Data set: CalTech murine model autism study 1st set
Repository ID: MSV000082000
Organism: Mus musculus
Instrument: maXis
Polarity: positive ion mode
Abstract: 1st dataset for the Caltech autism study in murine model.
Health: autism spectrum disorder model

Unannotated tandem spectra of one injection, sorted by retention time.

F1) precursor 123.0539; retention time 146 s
123.0539 100
122.0203 4

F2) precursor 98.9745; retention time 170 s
98.9736 100
97.9666 6
97.9869 5

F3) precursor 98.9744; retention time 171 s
98.9741 100

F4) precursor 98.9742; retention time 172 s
98.9737 100
99.0432 6
98.0827 5
99.0022 5

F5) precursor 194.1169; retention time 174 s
194.1148 100
135.0402 28
153.9824 25
171.9893 22
177.0072 20
175.0148 19
148.0005 15
130.9616 9
118.0594 8
131.0492 7
95.9073 7
167.0293 7
140.0025 6
174.9796 6
136.0447 6
148.0583 6
152.9064 4

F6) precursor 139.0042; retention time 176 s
98.9739 100
116.9843 24
139.0029 18
120.9920 17
128.0195 8
88.0026 7
110.9643 7
79.0221 7
115.0215 6
134.9940 6
108.9566 4
93.0318 4
97.9874 4
125.9623 4
80.9454 3

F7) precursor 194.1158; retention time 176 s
194.1172 100
171.9922 19
135.0427 14
134.9579 13
174.9847 12
114.0918 10
155.9702 9
116.9807 8
164.9656 8
169.9622 8
179.9857 8
142.9531 8
153.9642 8
189.9729 7
109.9645 7
110.9734 7
183.0494 7
128.0024 6

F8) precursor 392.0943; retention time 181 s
152.0556 100
97.0299 18
150.1276 10
136.0715 8
257.0298 8
347.9322 7
244.9690 7
365.0119 7
392.0963 7
187.1095 6
280.8482 6
302.9648 6
234.1531 6
240.0713 6
112.0747 6
167.0342 6
265.0180 6
280.0556 6

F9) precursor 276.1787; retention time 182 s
276.1765 100
158.9936 36
144.1046 29
120.0737 22
132.9571 21
109.0549 19
205.1368 19
145.0503 16
182.9754 16
128.9795 16
85.0298 15
175.0261 15
177.0105 15
209.0276 14
213.0537 14
260.1556 13
118.9192 13
192.9947 13

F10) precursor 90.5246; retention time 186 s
77.9977 100
87.0027 51
78.9949 16
88.0054 16
89.0140 14
88.0206 13

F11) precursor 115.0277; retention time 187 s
100.9426 100
104.0149 67
113.0123 67
75.0253 61
113.1075 57
90.9471 51
92.9475 27
97.9622 27
106.0222 22

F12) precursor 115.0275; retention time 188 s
97.9686 100
108.9653 85
106.0213 76
100.9412 61
90.9390 55
108.9919 42
